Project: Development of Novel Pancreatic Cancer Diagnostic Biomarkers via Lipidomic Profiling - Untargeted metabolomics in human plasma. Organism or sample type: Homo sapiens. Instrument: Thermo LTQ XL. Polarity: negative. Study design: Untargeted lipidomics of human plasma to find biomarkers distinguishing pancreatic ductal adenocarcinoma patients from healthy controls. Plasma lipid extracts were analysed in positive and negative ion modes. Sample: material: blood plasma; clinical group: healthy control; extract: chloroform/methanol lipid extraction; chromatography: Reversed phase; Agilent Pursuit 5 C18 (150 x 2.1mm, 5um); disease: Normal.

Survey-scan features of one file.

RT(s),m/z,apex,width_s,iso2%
3,91.0,9.8e5,4,-
9,91.0,7.5e5,3,-
32,378.9,6.2e4,3,-
32,91.0,7.0e5,3,-
36,232.9,6.4e4,11,-
42,91.0,1.6e6,3,-
47,378.9,5.7e4,3,-
60,162.8,5.8e5,3,-
60,160.8,5.7e5,3,-
60,197.8,4.6e5,2,-
60,195.8,3.5e5,2,-
60,199.8,2.5e5,2,-
62,150.9,1.1e6,6,-
62,152.9,1.1e6,6,-
62,154.9,3.5e5,4,-
62,81.0,3.3e5,3,-
62,268.8,7.2e5,7,-
62,210.8,6.3e5,6,-
62,270.8,5.2e5,5,-
62,266.8,4.8e5,5,-
62,208.8,4.7e5,6,-
63,215.0,3.7e6,10,-
63,217.0,1.2e6,10,-
65,94.9,1.5e6,7,-
65,92.9,1.3e6,9,-
65,91.0,1.3e6,10,-
65,278.8,2.7e5,5,-
66,218.9,3.1e5,6,-
67,220.9,3.0e5,6,-
67,179.1,1.7e6,12,-
67,225.1,1.5e6,12,-
67,187.0,1.3e6,10,-
67,209.1,4.4e5,9,-
69,103.0,2.2e6,11,-
69,105.0,7.7e5,11,-
69,170.9,5.2e5,10,-
69,228.9,4.4e5,10,-
69,230.9,3.1e5,3,-
69,113.0,3.2e6,8,-
70,244.9,4.8e5,7,-
70,246.9,4.4e5,7,-
72,181.0,6.8e5,7,-
72,238.9,5.7e5,8,-
72,249.0,5.7e5,6,-
72,306.9,2.6e5,5,-
72,157.0,2.3e5,4,-
75,89.0,4.0e5,9,-
75,103.0,2.7e5,3,-
75,420.2,3.7e5,4,-
77,94.9,7.2e5,9,-
77,167.0,2.8e5,6,-
78,150.9,4.3e5,18,-
78,152.9,4.2e5,12,-
78,268.8,2.7e5,7,-
78,210.8,2.1e5,11,-
80,367.2,9.6e5,3,-
80,129.1,4.5e5,4,-
80,244.9,2.8e5,4,-
80,246.9,2.4e5,3,-
81,160.8,7.7e5,26,-
81,199.8,2.7e5,37,-
82,162.8,7.4e5,26,-
83,164.8,2.5e5,31,-
83,369.2,2.4e5,9,-
89,197.8,5.5e5,37,-
91,91.0,1.2e6,3,-
91,195.8,4.1e5,38,-
91,154.9,1.6e5,17,-
96,257.8,1.3e5,3,-
97,255.8,1.4e5,4,-
98,413.2,2.1e5,15,-
98,410.2,3.2e6,18,-
99,91.0,1.4e6,7,-
103,420.2,4.1e6,12,-
103,412.2,1.0e6,15,-
103,411.2,7.3e5,15,-
103,374.2,5.2e5,11,-
111,164.9,1.6e5,17,-
111,154.9,1.3e5,28,-
122,191.1,5.0e5,7,-
122,293.2,4.3e5,7,-
122,257.8,2.8e5,20,-
122,255.8,2.5e5,21,-
122,219.8,1.7e5,20,-
122,221.8,1.1e5,12,-
122,329.2,1.1e5,5,-
125,213.0,1.9e5,109,-
130,97.0,8.0e4,6,-
133,166.9,6.0e4,16,-
135,344.0,6.9e4,16,-
136,187.1,8.1e4,6,-
137,91.0,7.8e5,8,-
137,164.9,1.9e5,57,-
137,170.9,1.3e5,42,-
137,232.9,8.0e4,49,-
137,228.9,7.6e4,32,-
145,103.0,5.9e5,72,-
145,91.0,5.8e5,6,-
145,105.0,2.1e5,71,-
145,267.1,9.9e4,7,-
145,89.0,9.4e4,37,-
145,97.0,9.4e4,20,-
145,119.9,7.4e4,24,-
148,448.3,7.8e4,6,-
149,420.2,5.8e4,5,-
155,169.0,9.4e4,104,-
156,265.1,1.5e5,10,-
160,233.2,2.6e5,7,-
163,175.0,3.2e5,67,-
167,215.2,7.5e4,8,-
168,239.2,7.2e4,5,-
173,181.0,3.3e5,39,-
173,238.9,1.5e5,53,-
173,242.9,1.5e5,45,-
173,159.0,9.9e4,46,-
173,141.0,9.7e4,46,-
173,321.2,8.9e4,5,-
174,113.0,1.7e6,72,-
174,91.0,6.0e5,3,-
174,249.0,2.0e5,26,-
174,311.2,1.2e5,12,-
186,391.3,6.2e6,6,3
186,427.3,1.2e6,6,30
186,459.3,3.9e5,6,-
186,449.3,2.4e5,6,-
186,454.3,1.3e5,4,-
189,105.0,1.2e5,22,-
189,242.9,9.7e4,29,-
190,164.9,6.4e4,18,-
192,241.2,1.7e5,6,-
192,325.2,1.4e5,12,-
192,293.2,2.4e5,8,-
193,250.1,5.4e5,6,-
195,238.9,9.7e4,31,-
196,316.9,5.6e4,3,-
199,323.2,4.3e5,5,-
199,313.1,2.5e5,5,-
199,315.1,9.2e4,4,-
200,277.2,1.3e5,5,-
203,297.2,9.5e4,8,-
203,316.9,6.4e4,9,-
203,130.0,5.1e4,4,-
204,339.2,1.6e5,10,-
209,243.2,1.2e5,18,-
212,512.3,2.2e5,5,-
212,586.3,1.6e5,5,-
212,187.1,6.7e4,14,-
214,257.2,1.2e5,35,-
214,229.2,7.7e4,40,-
214,498.3,7.6e4,2,-
214,145.1,6.0e4,5,-
214,316.9,5.8e4,4,-
214,201.1,5.5e4,15,-
217,321.2,9.6e4,5,-
219,378.2,8.6e4,4,-
220,473.3,3.6e5,6,-
220,538.3,2.9e5,6,-
221,269.2,6.5e4,5,-
224,249.1,1.4e5,5,-
225,285.2,1.3e5,33,-
225,271.2,1.3e5,44,-
225,145.1,5.7e4,8,-
225,159.1,5.5e4,5,-
225,201.1,5.5e4,7,-
226,612.3,1.6e5,5,-
228,588.3,3.3e5,5,-
228,524.3,2.7e5,5,25
229,500.3,2.4e5,5,-
229,295.2,7.4e4,3,-
230,564.3,1.7e6,5,5
230,554.3,1.1e5,6,-
231,476.3,4.6e5,5,-
236,379.2,2.9e5,4,-
236,333.2,5.9e4,2,-
236,369.2,9.0e4,3,-
237,201.1,5.5e4,8,-
238,113.0,6.9e5,8,-
238,181.0,1.0e5,7,-
238,103.0,9.4e4,6,-
238,249.0,7.8e4,5,-
238,229.2,4.9e4,8,-
238,173.1,1.3e5,71,-
239,145.1,5.8e4,11,-
239,159.1,5.2e4,9,-
239,590.3,1.1e5,3,-
240,530.3,1.6e5,8,-
240,566.3,1.5e5,4,-
240,608.3,7.2e4,12,-
242,480.3,4.0e4,4,-
243,540.3,3.2e6,7,5
243,155.0,3.1e4,3,-
243,452.3,2.1e5,5,-
246,339.2,9.8e4,4,-
248,297.2,2.0e5,5,-
248,566.3,1.4e6,5,5
248,313.3,1.0e5,9,-
248,556.3,8.8e4,5,-
249,478.3,2.7e5,5,-
249,634.3,5.6e4,4,-
249,159.1,4.7e4,4,-
